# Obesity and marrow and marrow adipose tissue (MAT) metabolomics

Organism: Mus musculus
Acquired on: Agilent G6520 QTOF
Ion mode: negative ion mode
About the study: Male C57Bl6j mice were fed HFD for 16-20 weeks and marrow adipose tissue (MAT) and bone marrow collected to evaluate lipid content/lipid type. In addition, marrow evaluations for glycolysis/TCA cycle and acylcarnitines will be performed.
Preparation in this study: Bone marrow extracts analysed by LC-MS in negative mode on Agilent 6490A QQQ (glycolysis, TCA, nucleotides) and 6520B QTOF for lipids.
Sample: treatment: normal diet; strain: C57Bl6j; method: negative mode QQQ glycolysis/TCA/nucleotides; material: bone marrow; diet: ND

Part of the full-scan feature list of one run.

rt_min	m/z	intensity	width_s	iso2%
1.50	572.485	2.6e4	5	48
1.51	281.250	6.7e3	9	-
1.51	279.235	5.0e3	10	-
1.60	816.557	5.6e3	8	82
1.63	792.542	5.6e3	12	85
1.66	530.305	9.1e3	13	-
1.68	556.323	4.8e3	14	-
1.91	596.528	2.0e4	12	20
1.91	816.565	6.6e3	16	82
1.93	536.507	4.4e4	11	14
1.93	415.308	1.3e4	14	-
1.93	59.015	9.4e3	15	-
1.93	413.291	9.3e3	15	-
1.93	309.225	6.1e3	12	-
1.93	698.553	5.8e3	9	-
1.93	389.273	5.5e3	10	-
1.94	281.250	7.1e4	12	-
1.94	279.234	6.0e4	12	-
1.94	572.484	4.9e4	15	44
1.94	253.219	2.0e4	12	-
1.94	336.329	1.1e4	13	-
1.94	616.475	7.1e3	15	19
1.94	646.616	7.0e3	12	24
1.94	792.549	5.7e3	17	-
1.94	644.600	5.5e3	12	-
1.94	327.234	5.3e3	13	-
1.96	255.234	4.5e4	13	-
1.96	283.265	2.2e4	14	-
1.96	682.591	1.1e4	14	47
1.96	303.235	8.2e3	12	-
1.96	285.224	7.5e3	12	-
1.96	391.261	7.0e3	15	-
1.96	680.579	6.6e3	14	-
1.96	389.266	5.0e3	8	-
1.99	429.375	5.3e3	12	-
2.04	193.074	5.1e3	13	-
2.06	241.087	1.3e4	12	-
2.06	121.041	5.7e3	9	-
2.09	554.341	7.4e3	32	-
2.18	421.161	5.2e3	13	-
2.19	229.050	6.4e3	13	-
2.24	277.061	6.1e4	15	-
2.24	256.061	1.0e4	13	-
2.24	263.046	5.7e3	13	-
2.26	279.044	1.2e5	12	30
2.32	530.305	2.9e4	4	35
2.32	556.318	1.2e4	3	-
2.32	558.332	1.1e4	4	31
2.32	332.061	8.3e3	11	36
2.32	241.013	8.2e3	7	-
2.32	205.036	7.8e3	5	-
2.32	516.324	7.6e3	5	-
2.32	313.103	5.9e3	10	-
2.32	129.020	5.9e3	4	-
2.34	792.544	2.5e4	7	-
2.34	816.538	1.3e4	7	-
2.34	264.162	9.7e3	6	-
2.36	722.517	4.4e5	5	-
2.36	748.531	2.2e5	5	-
2.36	746.517	2.1e5	5	-
2.36	764.527	2.0e5	5	-
2.36	762.513	1.8e5	5	-
2.36	788.528	1.4e5	5	-
2.36	738.514	1.2e5	4	-
2.36	790.542	1.2e5	5	-
2.36	740.526	6.2e4	5	-
2.36	786.512	4.4e4	5	-
2.36	736.515	2.6e4	5	-
2.36	720.501	2.1e4	5	-
2.36	760.508	1.8e4	5	-
2.36	780.561	8.5e3	8	-
2.36	712.511	8.1e3	5	-
2.36	810.517	7.2e3	6	-
2.36	812.526	6.3e3	5	-
2.36	582.376	5.7e3	5	22
2.36	784.518	5.2e3	5	-
2.36	540.368	5.1e3	4	-
2.37	865.508	4.7e5	4	-
2.37	819.522	3.4e5	5	-
2.37	817.508	2.3e5	4	-
2.37	867.520	2.3e5	4	-
2.37	750.547	2.1e5	5	24
2.37	766.542	2.0e5	5	17
2.37	821.536	1.4e5	5	-
2.37	841.508	1.2e5	5	-
2.37	698.517	1.1e5	5	-
2.37	869.535	9.5e4	4	28
2.37	774.544	8.9e4	5	-
2.37	843.521	8.6e4	5	-
2.37	726.547	7.1e4	5	-
2.37	742.542	5.6e4	6	24
2.37	700.531	5.6e4	6	24
2.37	845.537	4.7e4	5	-
2.37	776.558	3.8e4	6	46
2.37	714.512	3.4e4	5	-
2.37	728.558	2.4e4	6	21
2.37	839.495	2.2e4	5	-
2.37	716.526	1.8e4	6	20
2.37	815.496	1.5e4	4	-
2.37	840.514	1.3e4	4	-
2.37	802.579	7.3e3	4	91
2.37	836.529	5.2e3	5	-
2.39	771.522	1.0e5	5	-
2.39	773.536	9.8e4	6	-
2.39	795.523	9.3e4	5	-
2.39	793.511	8.2e4	4	-
2.39	769.511	4.5e4	4	-
2.41	616.469	6.3e3	8	-
2.42	241.084	1.3e4	9	-
2.42	489.281	1.2e4	7	-
2.42	618.480	8.5e3	7	19
2.42	588.463	7.3e3	6	-
2.42	602.457	5.7e3	6	-
2.44	574.454	1.2e4	6	14
2.44	604.464	9.8e3	8	16
2.47	111.021	3.8e4	16	-
2.47	473.287	9.6e3	7	-
2.49	421.230	5.5e5	6	7
2.49	747.521	9.7e4	8	-
2.49	465.310	5.8e4	7	11
2.49	425.260	3.3e4	6	9
2.49	745.507	2.0e4	8	-
2.49	469.287	1.5e4	6	-
2.49	321.213	1.0e4	6	-
2.49	513.313	7.5e3	6	-
2.49	351.223	6.3e3	6	-
2.51	337.208	1.2e5	6	-
2.51	381.234	6.7e4	6	7
2.51	464.317	4.0e4	8	-
2.51	307.196	1.5e4	6	-
2.52	528.312	7.1e3	8	-
2.54	293.181	2.6e5	6	6
2.54	480.312	9.5e4	8	5
2.54	462.302	2.6e4	8	-
2.54	526.295	1.8e4	8	-
2.54	397.229	1.4e4	7	-
2.54	441.255	6.3e3	7	-
2.56	436.286	8.0e4	7	-
2.56	309.176	7.2e4	7	-
2.56	524.281	7.0e4	8	-
2.56	353.204	3.6e4	6	8
2.57	500.281	1.2e5	8	11
2.57	478.296	8.1e4	8	-
2.57	279.164	1.3e4	7	-
2.57	460.287	5.7e3	7	-
2.59	339.202	2.0e5	7	7
2.59	279.041	8.8e4	35	34
2.59	452.281	7.7e4	8	5
2.59	476.281	6.0e4	8	-
2.59	243.064	5.2e4	27	-
2.59	438.299	1.3e4	7	-
2.61	265.150	2.0e5	7	6
2.61	367.359	2.0e4	8	-
2.61	583.273	6.6e3	7	-
2.61	498.266	5.0e3	8	-
2.62	325.187	5.1e5	7	6
2.62	390.270	1.9e4	7	8
2.62	303.202	6.2e3	4	-
2.62	509.221	5.9e3	7	-
2.64	365.344	5.5e4	8	-
2.64	339.327	2.0e4	7	-
2.64	569.257	1.7e4	8	11
2.66	363.329	2.9e4	7	-
2.66	388.255	1.3e4	8	-
2.67	311.171	4.7e5	8	6
2.67	555.241	2.1e4	8	11
2.69	275.170	9.3e3	9	-
2.71	337.313	2.8e4	8	-
2.71	362.239	1.6e4	10	-
2.71	386.245	7.2e3	9	-
2.71	909.554	6.6e3	9	-
2.72	297.155	1.3e5	9	7
2.72	885.554	1.3e5	9	21
2.72	311.296	6.0e4	9	-
2.72	359.297	2.3e4	9	-
2.74	335.297	2.6e4	8	-
2.74	357.281	2.2e4	9	-
2.74	541.226	7.8e3	8	13
2.76	883.538	3.1e4	10	-
2.76	355.267	2.8e4	9	-
2.76	869.557	8.8e3	10	65
2.77	309.282	2.0e5	10	-
2.77	333.280	2.2e4	10	-
2.77	323.171	5.6e3	10	-
2.79	331.266	1.7e5	9	-
2.79	857.522	3.0e4	11	-
2.79	861.552	2.2e4	13	21
2.81	327.236	9.1e5	10	-
2.81	859.536	2.8e4	12	-
2.82	283.266	3.4e6	11	2
2.82	329.250	3.5e5	10	-
2.82	307.266	2.4e5	10	-
2.82	299.261	2.2e4	13	-
2.82	372.261	5.3e3	8	-
2.84	168.990	7.6e4	11	-
2.84	295.265	3.2e4	11	-
2.84	363.213	2.6e4	11	-
2.84	833.522	1.6e4	11	-
2.84	365.218	1.3e4	10	-
2.84	835.535	8.7e3	12	18
